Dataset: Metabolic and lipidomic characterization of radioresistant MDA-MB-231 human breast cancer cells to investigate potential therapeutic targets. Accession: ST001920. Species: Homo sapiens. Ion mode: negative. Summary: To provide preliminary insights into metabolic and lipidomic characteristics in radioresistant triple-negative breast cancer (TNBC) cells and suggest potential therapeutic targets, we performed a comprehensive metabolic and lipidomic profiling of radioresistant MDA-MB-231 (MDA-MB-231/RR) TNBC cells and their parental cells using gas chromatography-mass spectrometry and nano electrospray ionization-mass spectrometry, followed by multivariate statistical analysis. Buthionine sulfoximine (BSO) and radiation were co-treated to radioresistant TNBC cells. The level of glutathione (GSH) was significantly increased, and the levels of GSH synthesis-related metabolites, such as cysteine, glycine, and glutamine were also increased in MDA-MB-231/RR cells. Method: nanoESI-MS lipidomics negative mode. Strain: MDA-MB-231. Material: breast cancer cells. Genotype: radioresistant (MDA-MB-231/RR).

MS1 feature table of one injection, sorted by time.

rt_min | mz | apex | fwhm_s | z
0.22 | 512.2 | 2.7e3 | 6 | -
0.22 | 777.6 | 2.2e3 | 4 | -
0.22 | 720.6 | 2.1e3 | 3 | -
0.22 | 814.5 | 2.0e3 | 1 | -
0.22 | 793.4 | 2.0e3 | 4 | -
0.22 | 767.6 | 2.0e3 | 2 | -
0.22 | 1056.8 | 2.0e3 | 2 | 1
0.22 | 1030.1 | 1.9e3 | 2 | -
0.22 | 1057.0 | 1.8e3 | 1 | -
0.22 | 1091.2 | 1.8e3 | 2 | -
0.22 | 1071.5 | 1.7e3 | 1 | 1
0.22 | 1035.2 | 1.6e3 | 2 | -
0.22 | 1078.6 | 1.6e3 | 3 | -
0.22 | 1073.2 | 1.4e3 | 1 | -
0.22 | 721.6 | 3.3e3 | 4 | -
0.22 | 762.0 | 2.6e3 | 1 | -
0.22 | 1069.3 | 2.5e3 | 1 | -
0.22 | 820.5 | 2.5e3 | 3 | -
0.22 | 548.1 | 2.0e3 | 4 | -
0.22 | 638.8 | 1.9e3 | 2 | -
0.22 | 1096.4 | 1.7e3 | 1 | -
0.22 | 1113.7 | 1.4e3 | 1 | -
0.22 | 837.0 | 1.3e3 | 2 | -
0.22 | 1082.9 | 1.3e3 | 1 | -
0.22 | 1011.4 | 1.2e3 | 1 | -
0.22 | 508.9 | 4.0e3 | 6 | -
0.22 | 836.6 | 3.5e3 | 12 | -
0.22 | 551.3 | 3.3e3 | 1 | -
0.22 | 716.6 | 2.8e3 | 8 | -
0.22 | 763.3 | 2.4e3 | 8 | 1
0.22 | 1094.4 | 1.8e3 | 2 | -
0.22 | 904.6 | 1.7e3 | 2 | -
0.22 | 1046.3 | 1.6e3 | 1 | -
0.22 | 1092.8 | 1.5e3 | 1 | -
0.23 | 507.1 | 2.0e3 | 6 | -
0.23 | 621.8 | 1.9e3 | 2 | -
0.23 | 1055.0 | 1.5e3 | 2 | -
0.23 | 657.3 | 1.5e3 | 1 | -
0.23 | 1031.9 | 1.4e3 | 1 | -
0.23 | 719.5 | 3.8e3 | 3 | -
0.23 | 640.0 | 3.7e3 | 10 | 1
0.23 | 750.5 | 3.2e3 | 2 | 1
0.23 | 636.1 | 2.7e3 | 2 | -
0.23 | 774.7 | 2.7e3 | 2 | -
0.23 | 484.2 | 2.1e3 | 5 | -
0.23 | 723.5 | 1.9e3 | 4 | -
0.23 | 866.5 | 1.8e3 | 3 | -
0.23 | 523.2 | 1.7e3 | 1 | -
0.23 | 560.2 | 3.4e3 | 4 | -
0.23 | 556.4 | 3.2e3 | 4 | -
0.23 | 1068.6 | 2.6e3 | 1 | -
0.23 | 1084.1 | 2.1e3 | 2 | -
0.23 | 1031.4 | 1.9e3 | 8 | -
0.23 | 1090.6 | 1.9e3 | 2 | -
0.23 | 830.3 | 1.8e3 | 2 | -
0.23 | 815.3 | 1.7e3 | 4 | -
0.23 | 1025.6 | 1.7e3 | 2 | -
0.23 | 1028.4 | 1.3e3 | 1 | -
0.23 | 559.6 | 3.6e3 | 5 | -
0.23 | 776.5 | 3.0e3 | 2 | -
0.23 | 744.6 | 2.8e3 | 6 | -
0.23 | 602.0 | 2.3e3 | 5 | -
0.23 | 812.3 | 2.3e3 | 7 | 1
0.23 | 746.7 | 2.0e3 | 1 | -
0.23 | 1053.5 | 2.0e3 | 1 | -
0.23 | 1059.2 | 1.9e3 | 7 | -
0.23 | 830.5 | 1.8e3 | 4 | -
0.23 | 629.1 | 1.6e3 | 2 | -
0.23 | 628.0 | 1.6e3 | 1 | -
0.24 | 805.4 | 3.1e3 | 6 | -
0.24 | 549.2 | 2.7e3 | 9 | -
0.24 | 656.2 | 2.1e3 | 4 | -
0.24 | 637.3 | 2.0e3 | 2 | -
0.24 | 1077.8 | 1.9e3 | 4 | -
0.24 | 1076.9 | 1.6e3 | 2 | -
0.24 | 568.7 | 3.0e3 | 1 | -
0.24 | 591.8 | 2.9e3 | 1 | -
0.24 | 831.6 | 2.9e3 | 10 | -
0.24 | 1065.5 | 2.6e3 | 1 | -
0.24 | 889.5 | 2.5e3 | 9 | -
0.24 | 554.2 | 2.2e3 | 8 | -
0.24 | 742.5 | 2.1e3 | 3 | -
0.24 | 619.3 | 2.1e3 | 3 | -
0.24 | 1094.8 | 1.8e3 | 1 | -
0.24 | 1029.4 | 1.8e3 | 1 | -
0.24 | 1096.6 | 1.7e3 | 1 | -
0.24 | 1039.9 | 2.9e3 | 14 | 1
0.24 | 764.5 | 2.8e3 | 6 | 1
0.24 | 641.1 | 2.7e3 | 3 | -
0.24 | 816.4 | 2.6e3 | 10 | -
0.24 | 776.3 | 2.4e3 | 1 | -
0.24 | 1039.3 | 2.1e3 | 3 | -
0.24 | 811.8 | 2.1e3 | 4 | -
0.24 | 1044.6 | 2.0e3 | 9 | -
0.24 | 868.4 | 2.0e3 | 1 | -
0.24 | 1034.4 | 1.9e3 | 2 | -
0.24 | 815.9 | 1.8e3 | 2 | -
0.24 | 1063.9 | 1.7e3 | 1 | -
0.24 | 636.4 | 1.6e3 | 2 | -
0.24 | 1097.1 | 1.3e3 | 1 | -
0.24 | 809.7 | 3.4e3 | 13 | -
0.24 | 721.5 | 3.2e3 | 4 | -
0.24 | 628.1 | 2.7e3 | 3 | -
0.24 | 693.6 | 2.5e3 | 6 | -
0.24 | 820.5 | 2.4e3 | 2 | 1
0.24 | 745.5 | 2.4e3 | 7 | -
0.24 | 820.6 | 2.3e3 | 1 | 1
0.24 | 548.3 | 2.0e3 | 3 | -
0.24 | 778.6 | 1.8e3 | 2 | -
0.24 | 779.2 | 1.8e3 | 1 | -
0.24 | 1074.7 | 1.6e3 | 1 | -
0.24 | 538.4 | 3.8e3 | 1 | -
0.24 | 861.6 | 3.3e3 | 7 | -
0.24 | 597.5 | 3.3e3 | 4 | -
0.24 | 833.3 | 2.6e3 | 3 | -
0.24 | 838.6 | 2.6e3 | 2 | 1
0.24 | 745.7 | 2.6e3 | 5 | -
0.24 | 605.5 | 2.3e3 | 7 | -
0.24 | 548.0 | 2.2e3 | 1 | -
0.24 | 1056.3 | 1.9e3 | 1 | -
0.24 | 1097.6 | 1.7e3 | 2 | -
0.24 | 511.8 | 1.7e3 | 2 | -
0.24 | 841.4 | 1.7e3 | 2 | -
0.24 | 1071.9 | 1.6e3 | 1 | -
0.24 | 525.1 | 1.4e3 | 2 | -
0.24 | 1102.6 | 1.3e3 | 1 | -
0.25 | 816.2 | 2.4e3 | 7 | -
0.25 | 1012.5 | 2.2e3 | 4 | -
0.25 | 642.5 | 2.2e3 | 6 | -
0.25 | 746.5 | 2.1e3 | 3 | -
0.25 | 842.6 | 2.0e3 | 4 | -
0.25 | 1011.9 | 1.9e3 | 3 | -
0.25 | 817.6 | 1.9e3 | 5 | -
0.25 | 803.5 | 1.7e3 | 3 | -
0.25 | 845.7 | 1.7e3 | 2 | -
0.25 | 523.1 | 1.6e3 | 1 | -
0.25 | 587.5 | 3.8e3 | 1 | -
0.25 | 540.1 | 3.6e3 | 9 | -
0.25 | 818.7 | 3.4e3 | 3 | -
0.25 | 776.5 | 3.0e3 | 6 | -
0.25 | 507.3 | 1.8e3 | 2 | -
0.25 | 598.2 | 4.0e3 | 5 | -
0.25 | 766.4 | 3.5e3 | 5 | 1
0.25 | 1066.1 | 3.3e3 | 6 | -
0.25 | 557.8 | 2.6e3 | 3 | -
0.25 | 1069.7 | 2.5e3 | 1 | -
0.25 | 835.0 | 2.3e3 | 4 | -
0.25 | 813.8 | 2.2e3 | 1 | -
0.25 | 637.3 | 2.1e3 | 3 | -
0.25 | 1044.4 | 1.8e3 | 2 | -
0.25 | 859.6 | 1.8e3 | 3 | -
0.25 | 1029.8 | 1.8e3 | 1 | -
0.25 | 1015.6 | 1.8e3 | 7 | -
0.25 | 1079.5 | 1.6e3 | 2 | -
0.25 | 1047.7 | 1.4e3 | 1 | -
0.25 | 589.0 | 3.8e3 | 3 | -
0.25 | 632.0 | 3.5e3 | 1 | -
0.25 | 598.4 | 3.2e3 | 4 | -
0.25 | 846.4 | 2.8e3 | 4 | -
0.25 | 623.2 | 2.0e3 | 1 | -
0.25 | 555.0 | 1.9e3 | 2 | -
0.25 | 1053.9 | 1.9e3 | 1 | -
0.25 | 1070.1 | 1.8e3 | 3 | 1
0.25 | 771.5 | 1.7e3 | 4 | -
0.25 | 1044.0 | 1.7e3 | 3 | -
0.25 | 627.5 | 1.7e3 | 3 | -
0.25 | 632.2 | 3.9e3 | 9 | -
0.25 | 750.7 | 3.0e3 | 1 | -
0.25 | 624.3 | 2.5e3 | 2 | -
0.25 | 1086.6 | 2.3e3 | 8 | -
0.25 | 1069.5 | 2.1e3 | 6 | -
0.25 | 553.2 | 2.0e3 | 1 | -
0.25 | 1034.9 | 1.9e3 | 1 | -
0.25 | 846.6 | 1.7e3 | 1 | -
0.25 | 1082.4 | 1.6e3 | 1 | 1
0.25 | 840.4 | 1.4e3 | 2 | -
0.26 | 551.1 | 3.8e3 | 3 | -
0.26 | 1065.3 | 3.2e3 | 6 | -
0.26 | 569.2 | 2.8e3 | 6 | -
0.26 | 1030.6 | 2.6e3 | 7 | -
0.26 | 624.2 | 2.6e3 | 9 | -
0.26 | 1037.5 | 2.5e3 | 5 | 1
0.26 | 1011.5 | 2.4e3 | 1 | 1
0.26 | 716.5 | 2.4e3 | 8 | -
0.26 | 834.8 | 2.3e3 | 4 | -
0.26 | 1054.3 | 2.3e3 | 3 | -
0.26 | 508.1 | 2.1e3 | 3 | -
0.26 | 581.6 | 2.0e3 | 1 | -
0.26 | 658.3 | 1.8e3 | 3 | -
0.26 | 843.4 | 1.7e3 | 1 | -
0.26 | 793.5 | 1.7e3 | 1 | -
0.26 | 650.2 | 1.6e3 | 2 | -
0.26 | 795.6 | 1.6e3 | 1 | -
0.26 | 835.8 | 3.5e3 | 3 | -
0.26 | 1060.6 | 2.9e3 | 3 | -
0.26 | 864.6 | 2.8e3 | 8 | 1
0.26 | 641.2 | 2.8e3 | 7 | -
0.26 | 618.3 | 2.7e3 | 3 | -
0.26 | 820.6 | 2.6e3 | 3 | -
0.26 | 1063.4 | 2.4e3 | 8 | -
0.26 | 862.5 | 2.3e3 | 2 | -
0.26 | 1085.0 | 2.1e3 | 3 | -
0.26 | 1041.9 | 2.1e3 | 3 | -
0.26 | 1109.7 | 1.1e3 | 1 | -
0.26 | 810.3 | 3.9e3 | 15 | 1
0.26 | 805.6 | 3.7e3 | 9 | -
0.26 | 836.6 | 3.6e3 | 3 | -
0.26 | 556.5 | 3.6e3 | 3 | -
0.26 | 567.7 | 3.4e3 | 1 | -
0.26 | 810.8 | 3.0e3 | 4 | -
0.26 | 557.8 | 2.8e3 | 3 | -
0.26 | 1088.4 | 2.8e3 | 9 | -
0.26 | 783.5 | 2.6e3 | 5 | -
0.26 | 1060.2 | 2.5e3 | 3 | -
0.26 | 1056.6 | 2.4e3 | 4 | -
0.26 | 638.0 | 2.3e3 | 9 | -
0.26 | 816.7 | 2.2e3 | 3 | -
0.26 | 1058.2 | 2.1e3 | 5 | -
0.26 | 813.4 | 2.1e3 | 6 | -
0.26 | 1081.6 | 2.1e3 | 1 | -
0.26 | 1032.9 | 1.8e3 | 1 | -
0.26 | 860.7 | 1.8e3 | 2 | -
0.26 | 802.4 | 1.8e3 | 1 | -
0.26 | 864.8 | 1.7e3 | 1 | -
0.26 | 1055.7 | 1.6e3 | 1 | -
0.26 | 763.3 | 1.5e3 | 1 | -
0.26 | 661.1 | 1.5e3 | 1 | -
0.26 | 1054.8 | 1.4e3 | 1 | -
0.26 | 775.6 | 3.4e3 | 7 | -
0.26 | 622.0 | 2.3e3 | 6 | -
0.26 | 622.0 | 2.3e3 | 7 | -
0.26 | 553.2 | 2.2e3 | 8 | -
0.26 | 1055.4 | 2.1e3 | 3 | -
0.26 | 572.2 | 1.6e3 | 1 | -
0.26 | 1028.2 | 1.2e3 | 1 | -
0.27 | 774.5 | 3.5e3 | 6 | -
0.27 | 593.1 | 3.4e3 | 4 | -
0.27 | 764.5 | 2.9e3 | 5 | -
0.27 | 640.9 | 2.8e3 | 14 | -
0.27 | 1060.7 | 2.7e3 | 4 | -
0.27 | 791.4 | 2.6e3 | 5 | -
0.27 | 751.6 | 2.2e3 | 5 | -
0.27 | 624.6 | 2.2e3 | 7 | -
0.27 | 1086.4 | 2.2e3 | 4 | -
0.27 | 746.5 | 2.1e3 | 1 | -
0.27 | 845.5 | 2.1e3 | 2 | -
0.27 | 714.5 | 2.0e3 | 2 | -
0.27 | 531.1 | 1.9e3 | 3 | -
0.27 | 601.3 | 1.9e3 | 3 | -
0.27 | 1013.2 | 1.7e3 | 3 | -
0.27 | 591.0 | 3.2e3 | 8 | -
0.27 | 639.3 | 3.2e3 | 8 | -
0.27 | 605.9 | 2.9e3 | 5 | -
0.27 | 1013.6 | 2.5e3 | 4 | 1
0.27 | 591.6 | 2.5e3 | 2 | -
0.27 | 644.2 | 2.3e3 | 3 | -
0.27 | 1077.6 | 2.3e3 | 1 | -
0.27 | 655.1 | 2.3e3 | 6 | -
0.27 | 822.4 | 1.9e3 | 1 | -
0.27 | 1047.1 | 1.8e3 | 2 | -
0.27 | 664.2 | 1.6e3 | 1 | -
0.27 | 1052.6 | 1.6e3 | 2 | -
0.27 | 1071.6 | 1.5e3 | 2 | -
0.27 | 833.6 | 3.8e3 | 9 | -
0.27 | 1068.4 | 2.5e3 | 2 | -
0.27 | 749.8 | 2.2e3 | 1 | -
0.27 | 811.7 | 2.2e3 | 3 | -
0.27 | 621.1 | 2.1e3 | 7 | -
0.27 | 1109.2 | 2.1e3 | 2 | -
0.27 | 1058.7 | 1.9e3 | 2 | 1
0.27 | 570.4 | 1.7e3 | 1 | -
0.27 | 1050.9 | 1.5e3 | 1 | -
0.27 | 579.1 | 3.7e3 | 16 | -
0.27 | 820.4 | 3.2e3 | 3 | -
0.27 | 1090.0 | 2.4e3 | 8 | -
0.27 | 1089.4 | 2.4e3 | 8 | 1
0.27 | 555.0 | 2.0e3 | 4 | -
0.27 | 867.5 | 2.0e3 | 1 | -
0.27 | 571.0 | 2.0e3 | 2 | -
0.27 | 1027.5 | 1.8e3 | 2 | -
0.27 | 1057.7 | 1.6e3 | 1 | -
0.27 | 1117.7 | 1.5e3 | 1 | -
0.27 | 1053.6 | 2.2e3 | 2 | -
0.27 | 1058.1 | 2.0e3 | 7 | -
0.27 | 1078.5 | 1.6e3 | 1 | -
0.27 | 638.5 | 1.6e3 | 2 | -
0.27 | 793.7 | 1.4e3 | 1 | -
0.28 | 593.1 | 3.4e3 | 8 | -
0.28 | 614.9 | 3.3e3 | 7 | -
0.28 | 534.0 | 3.1e3 | 5 | -
0.28 | 641.8 | 2.6e3 | 11 | -
0.28 | 638.2 | 2.6e3 | 10 | -
0.28 | 746.5 | 2.5e3 | 3 | -
0.28 | 1037.6 | 2.4e3 | 11 | -
0.28 | 1070.1 | 2.4e3 | 8 | -
0.28 | 619.0 | 2.3e3 | 2 | -
0.28 | 1060.0 | 2.2e3 | 7 | -
0.28 | 804.4 | 2.2e3 | 6 | -
0.28 | 404.2 | 2.1e3 | 10 | -
0.28 | 742.5 | 2.0e3 | 6 | 1
0.28 | 783.0 | 2.0e3 | 6 | -
0.28 | 772.6 | 1.9e3 | 3 | -
0.28 | 548.5 | 1.9e3 | 1 | -
0.28 | 1046.6 | 1.7e3 | 2 | -
0.28 | 1011.8 | 1.7e3 | 2 | -
0.28 | 1095.8 | 1.4e3 | 1 | -
0.28 | 552.1 | 3.9e3 | 5 | -
0.28 | 567.5 | 3.5e3 | 2 | -
0.28 | 762.5 | 3.3e3 | 3 | -
0.28 | 791.5 | 3.2e3 | 3 | -
0.28 | 1030.5 | 3.2e3 | 3 | -
0.28 | 657.0 | 2.5e3 | 6 | -
0.28 | 821.5 | 2.1e3 | 5 | -
0.28 | 1089.1 | 1.9e3 | 2 | -
0.28 | 602.0 | 1.9e3 | 8 | -
0.28 | 1015.2 | 1.8e3 | 1 | -
0.28 | 708.4 | 1.7e3 | 2 | -
0.28 | 629.4 | 1.7e3 | 5 | -
0.28 | 1085.2 | 1.7e3 | 5 | -
0.28 | 782.3 | 1.6e3 | 3 | -
0.28 | 555.8 | 1.4e3 | 1 | -
0.28 | 567.6 | 3.7e3 | 3 | -
0.28 | 1040.6 | 3.3e3 | 5 | 1
0.28 | 790.7 | 3.2e3 | 1 | -
0.28 | 631.0 | 3.1e3 | 3 | -
0.28 | 812.6 | 2.5e3 | 4 | -
0.28 | 1039.2 | 2.4e3 | 3 | -
0.28 | 639.2 | 2.2e3 | 7 | -
0.28 | 775.3 | 2.1e3 | 4 | -
0.28 | 512.0 | 1.9e3 | 3 | -
0.28 | 781.8 | 1.7e3 | 4 | -
0.28 | 1073.7 | 1.5e3 | 1 | -
0.28 | 620.5 | 1.4e3 | 2 | -
0.28 | 551.3 | 3.6e3 | 2 | -
0.28 | 844.6 | 3.3e3 | 4 | -
0.28 | 634.2 | 3.0e3 | 9 | -
0.28 | 774.7 | 3.0e3 | 1 | -
0.28 | 569.1 | 2.8e3 | 7 | -
0.28 | 629.0 | 1.8e3 | 1 | -
0.28 | 1076.6 | 1.7e3 | 1 | -
0.28 | 1077.2 | 1.6e3 | 1 | -
0.28 | 1045.8 | 1.5e3 | 1 | -
0.28 | 1073.2 | 1.4e3 | 1 | -
0.28 | 526.3 | 1.3e3 | 1 | -
0.28 | 589.0 | 3.5e3 | 4 | -
0.28 | 599.3 | 2.8e3 | 8 | -
0.28 | 1066.0 | 2.7e3 | 2 | -
0.28 | 805.5 | 2.6e3 | 1 | -
0.28 | 721.6 | 2.6e3 | 4 | -
0.28 | 639.3 | 2.5e3 | 8 | -
0.28 | 1062.8 | 2.5e3 | 3 | -
0.28 | 834.0 | 2.5e3 | 1 | -
0.28 | 1054.7 | 2.2e3 | 1 | -
0.28 | 1034.6 | 2.1e3 | 4 | -
0.28 | 648.3 | 1.9e3 | 1 | -
0.28 | 873.5 | 1.8e3 | 4 | -
0.28 | 872.5 | 1.8e3 | 2 | -
0.28 | 829.7 | 1.8e3 | 2 | -
0.28 | 627.1 | 1.7e3 | 4 | -
0.28 | 620.0 | 1.6e3 | 2 | -
0.28 | 802.3 | 1.6e3 | 1 | -
0.28 | 668.3 | 1.6e3 | 1 | -
0.28 | 647.9 | 1.5e3 | 1 | -
0.28 | 660.8 | 1.2e3 | 1 | -
0.28 | 820.1 | 1.2e3 | 1 | -
0.29 | 863.7 | 3.8e3 | 7 | -
0.29 | 600.4 | 3.4e3 | 3 | -
0.29 | 865.5 | 2.9e3 | 6 | -
0.29 | 764.7 | 2.9e3 | 2 | -
0.29 | 509.9 | 2.3e3 | 4 | -
0.29 | 875.0 | 1.7e3 | 1 | -
0.29 | 1051.5 | 1.6e3 | 2 | -
0.29 | 843.5 | 1.5e3 | 1 | -
0.29 | 717.6 | 1.3e3 | 3 | -
0.29 | 819.6 | 3.4e3 | 2 | -
0.29 | 836.4 | 3.0e3 | 3 | 1
0.29 | 576.9 | 2.9e3 | 7 | -
0.29 | 1039.8 | 2.8e3 | 6 | -
0.29 | 634.1 | 2.8e3 | 7 | -
0.29 | 773.6 | 2.6e3 | 6 | -
0.29 | 1088.0 | 2.3e3 | 2 | -
0.29 | 1087.7 | 2.3e3 | 2 | -
0.29 | 804.1 | 2.2e3 | 2 | -
0.29 | 1036.6 | 2.0e3 | 1 | -
0.29 | 626.6 | 1.9e3 | 1 | -
0.29 | 1034.2 | 1.9e3 | 2 | -
0.29 | 547.8 | 1.8e3 | 3 | -
0.29 | 1012.8 | 1.8e3 | 1 | -
0.29 | 1032.8 | 1.7e3 | 1 | -
0.29 | 658.9 | 1.6e3 | 1 | -
0.29 | 782.6 | 1.6e3 | 2 | -
0.29 | 1032.4 | 1.5e3 | 1 | -
0.29 | 792.6 | 3.1e3 | 3 | 1
0.29 | 766.5 | 3.1e3 | 10 | -
0.29 | 836.8 | 2.6e3 | 1 | 1
0.29 | 623.1 | 2.5e3 | 6 | -
0.29 | 633.3 | 2.4e3 | 1 | -
0.29 | 1089.6 | 2.3e3 | 6 | 1
0.29 | 575.2 | 2.0e3 | 2 | -
0.29 | 821.5 | 2.0e3 | 1 | -
